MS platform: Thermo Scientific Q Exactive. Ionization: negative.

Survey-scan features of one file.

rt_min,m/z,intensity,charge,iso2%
3.47,225.140,3.7e4,-,-
3.48,169.077,7.4e4,-,-
3.48,257.239,4.4e4,-,-
3.49,144.101,1.6e5,-,-
3.50,143.990,1.7e5,-,-
3.50,283.111,9.4e4,-,-
3.50,211.036,6.7e4,-,-
3.50,365.246,5.1e4,-,-
3.50,343.285,5.1e4,-,-
3.51,442.333,8.9e4,-,-
3.51,393.278,7.2e4,-,-
3.51,331.919,6.3e4,-,-
3.51,130.996,5.3e4,-,-
3.52,128.999,7.3e4,-,-
3.52,200.046,6.5e4,-,-
3.52,313.908,5.4e4,-,-
3.53,329.923,6.6e4,-,-
3.53,70.946,5.4e4,-,-
3.54,146.061,9.0e4,-,-
3.54,169.041,6.1e4,-,-
3.55,164.035,3.0e5,-,-
3.55,257.240,1.3e5,-,-
3.55,120.045,7.2e4,-,-
3.55,72.943,5.4e4,-,-
3.55,297.280,4.5e4,-,-
3.55,388.878,3.9e4,-,-
3.55,190.051,3.8e4,-,-
3.56,92.051,1.2e5,-,-
3.56,314.905,1.1e5,-,-
3.56,447.134,6.7e4,-,-
3.56,311.912,6.6e4,-,-
3.56,300.968,4.5e4,-,-
3.56,128.045,4.0e4,-,-
3.57,267.233,1.8e5,-,-
3.57,276.932,8.6e4,-,-
3.58,143.991,7.9e4,-,-
3.59,414.302,8.2e4,1,-
3.60,269.249,4.2e5,-,-
3.60,279.233,3.6e5,-,-
3.60,330.919,2.6e5,-,-
3.60,181.018,1.1e5,-,-
3.60,276.978,6.8e4,-,-
3.60,257.925,6.1e4,-,-
3.61,255.364,1.5e5,-,-
3.61,221.082,4.4e4,-,-
3.61,87.003,3.9e4,-,-
3.62,264.008,1.8e5,-,-
3.62,315.254,1.1e5,-,-
3.62,137.987,6.9e4,-,-
3.63,157.997,3.8e5,-,-
3.63,283.415,7.5e4,-,-
3.63,105.960,3.7e4,-,-
3.65,255.363,1.6e5,-,-
3.65,270.252,8.1e4,-,-
3.65,280.236,8.0e4,-,-
3.65,181.941,4.8e4,-,-
3.66,314.130,6.0e4,-,-
3.66,329.153,5.1e4,-,-
3.67,106.041,4.3e5,-,-
3.67,143.991,8.4e4,-,-
3.67,336.899,7.9e4,-,-
3.67,118.005,4.6e4,-,-
3.67,91.030,4.5e4,-,-
3.68,250.055,4.2e4,-,-
3.68,132.057,3.7e4,-,-
3.69,157.997,3.2e5,-,-
3.69,294.179,8.3e4,-,-
3.70,257.240,2.0e5,-,-
3.71,158.125,2.8e5,-,-
3.72,249.052,2.9e5,-,-
3.72,236.105,7.6e4,-,-
3.74,239.202,1.2e5,-,-
3.74,234.981,7.4e4,-,-
3.75,118.030,1.4e5,-,-
3.75,96.977,1.1e5,-,-
3.76,95.010,4.9e4,-,-
3.77,183.066,8.9e4,-,-
3.80,255.103,1.1e5,-,-
3.80,221.155,6.8e4,-,-
3.80,94.951,4.2e4,-,-
3.81,383.317,4.0e4,-,-
3.81,397.332,4.0e4,-,-
3.81,119.035,3.8e4,-,-
3.82,277.181,3.7e4,-,-
3.84,94.005,2.1e5,-,-
3.86,181.077,9.1e4,-,-
3.86,339.927,7.3e4,-,-
3.87,158.125,2.4e5,-,-
3.87,179.035,1.6e5,1,-
3.89,105.979,9.9e4,-,-
3.90,186.104,1.6e5,-,-
3.90,214.055,7.8e4,-,-
3.90,160.954,5.9e4,-,-
3.90,357.938,5.0e4,-,-
3.90,313.079,4.6e4,-,-
3.90,282.073,3.9e4,-,-
3.91,239.060,1.4e5,-,-
3.91,257.240,9.3e4,-,-
3.91,683.584,5.2e4,1,-
3.92,258.921,2.0e5,-,-
3.92,396.348,1.6e5,1,-
3.92,148.952,1.5e5,-,-
3.92,165.041,1.3e5,-,-
3.92,205.160,8.0e4,-,-
3.92,136.048,7.7e4,-,-
3.92,213.015,7.5e4,-,-
3.92,105.046,4.2e4,-,-
3.92,149.969,4.0e4,-,-
3.92,459.327,4.0e4,-,-
3.93,119.947,4.1e5,-,-
3.93,121.944,1.4e5,-,-
3.93,134.025,1.2e5,-,-
3.93,332.916,1.1e5,-,-
3.93,367.358,9.4e4,1,-
3.93,141.011,7.4e4,-,-
3.93,369.301,5.0e4,-,-
3.93,381.374,4.1e4,-,-
3.93,487.328,3.9e4,-,-
3.93,117.004,3.7e4,-,-
3.94,157.998,2.6e5,-,-
3.94,248.973,2.1e5,-,-
3.94,225.186,1.6e5,-,-
3.94,223.028,1.1e5,-,-
3.94,191.108,9.1e4,-,-
3.94,391.289,7.0e4,-,-
3.94,337.311,4.3e4,-,-
3.94,153.031,3.7e4,-,-
3.95,213.186,2.7e5,1,-
3.95,81.046,1.3e5,-,-
3.95,100.946,9.5e4,-,-
3.95,107.050,8.8e4,-,-
3.95,196.025,5.1e4,-,-
3.97,309.280,4.6e4,-,-
3.98,157.998,1.3e5,-,-
3.98,145.087,1.2e5,-,-
3.98,187.098,1.1e5,-,-
3.98,118.066,6.0e4,-,-
3.98,147.012,5.7e4,-,-
3.98,341.270,5.6e4,-,-
3.98,328.109,5.5e4,-,-
3.98,337.206,4.9e4,-,-
3.98,313.239,4.3e4,-,-
3.98,87.003,4.0e4,-,-
3.98,121.072,3.7e4,-,-
3.99,162.056,3.0e5,-,-
3.99,298.943,3.0e5,-,-
3.99,214.109,2.3e5,1,-
3.99,421.227,1.7e5,1,-
3.99,293.179,1.7e5,-,-
3.99,110.976,1.4e5,-,-
3.99,248.080,9.2e4,-,-
3.99,181.992,8.5e4,-,-
3.99,161.036,7.9e4,-,-
3.99,279.164,6.8e4,-,-
3.99,255.104,6.3e4,-,-
3.99,353.201,5.7e4,-,-
3.99,133.992,5.6e4,-,-
3.99,205.062,5.0e4,-,-
3.99,213.964,4.6e4,-,-
3.99,243.054,4.6e4,-,-
3.99,197.958,3.9e4,-,-
3.99,123.045,3.9e4,-,-
4.00,98.949,3.0e5,-,-
4.00,203.083,2.1e5,-,-
4.00,365.247,1.7e5,1,56
4.00,90.019,1.4e5,-,-
4.00,512.269,1.4e5,1,-
4.00,108.022,1.3e5,-,-
4.00,309.174,1.1e5,-,-
4.00,215.119,1.0e5,-,-
4.00,173.004,9.5e4,-,-
4.00,143.061,9.0e4,-,-
4.00,167.035,7.7e4,-,-
4.00,329.153,7.2e4,-,-
4.00,108.046,7.1e4,-,-
4.00,365.118,6.8e4,-,-
4.00,372.304,6.5e4,-,-
4.00,158.956,6.2e4,-,-
4.00,141.046,5.8e4,-,-
4.00,401.088,5.5e4,-,-
4.00,135.945,5.3e4,-,-
4.00,162.002,5.2e4,-,-
4.00,249.088,4.8e4,-,-
4.00,321.211,3.8e4,-,-
4.00,140.986,3.8e4,-,-
4.01,393.278,2.3e5,1,36
4.01,185.155,2.3e5,1,-
4.01,132.082,2.2e5,-,-
4.01,84.009,1.7e5,-,-
4.01,176.072,1.1e5,-,-
4.01,300.114,8.9e4,1,-
4.01,191.980,8.9e4,-,-
4.01,241.039,6.7e4,-,-
4.01,168.030,5.1e4,-,-
4.01,283.228,4.8e4,-,-
4.01,291.210,4.1e4,-,-
4.01,215.051,4.1e4,-,-
4.04,146.025,4.2e5,1,-
4.04,217.062,4.0e5,-,-
4.04,173.072,2.8e5,-,-
